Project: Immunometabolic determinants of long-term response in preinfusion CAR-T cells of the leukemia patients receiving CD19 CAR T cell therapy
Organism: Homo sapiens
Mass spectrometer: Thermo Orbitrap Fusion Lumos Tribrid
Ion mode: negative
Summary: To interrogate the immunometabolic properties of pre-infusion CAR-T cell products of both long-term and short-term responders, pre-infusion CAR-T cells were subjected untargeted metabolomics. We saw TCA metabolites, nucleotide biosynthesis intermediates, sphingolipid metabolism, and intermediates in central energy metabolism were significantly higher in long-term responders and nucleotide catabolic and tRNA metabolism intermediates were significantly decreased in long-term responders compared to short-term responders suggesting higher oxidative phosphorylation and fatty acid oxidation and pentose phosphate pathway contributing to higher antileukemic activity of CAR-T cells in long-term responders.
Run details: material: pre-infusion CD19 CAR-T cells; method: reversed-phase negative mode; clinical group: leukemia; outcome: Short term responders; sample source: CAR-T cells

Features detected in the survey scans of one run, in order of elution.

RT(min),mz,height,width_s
8.19,332.979,8.1e4,13
8.19,118.925,7.4e4,30
8.20,399.008,3.4e5,51
8.20,497.025,3.1e5,49
8.20,202.052,2.7e5,9
8.20,191.108,2.7e5,56
8.20,360.992,2.4e5,40
8.20,483.046,2.2e5,40
8.20,513.037,1.9e5,39
8.20,433.030,1.8e5,38
8.20,320.979,1.4e5,10
8.20,368.980,1.3e5,42
8.20,465.055,1.3e5,44
8.20,525.056,1.0e5,52
8.20,485.043,1.0e5,38
8.21,447.008,3.3e5,47
8.21,453.018,2.9e5,66
8.21,392.999,2.8e5,43
8.21,432.993,2.6e5,41
8.21,403.021,2.5e5,60
8.21,393.017,2.5e5,64
8.21,407.014,2.4e5,49
8.21,459.009,2.4e5,45
8.21,463.022,2.4e5,87
8.21,340.985,2.3e5,24
8.21,413.024,2.2e5,60
8.21,352.986,2.0e5,46
8.21,527.015,2.0e5,53
8.21,507.028,2.0e5,55
8.21,384.993,1.9e5,71
8.21,412.987,1.9e5,41
8.21,473.024,1.9e5,49
8.21,377.024,1.7e5,55
8.21,400.987,1.7e5,50
8.21,445.031,1.5e5,107
8.21,448.987,1.4e5,55
8.21,128.036,1.3e5,235
8.21,453.036,1.3e5,38
8.21,475.040,1.3e5,49
8.21,523.041,1.3e5,45
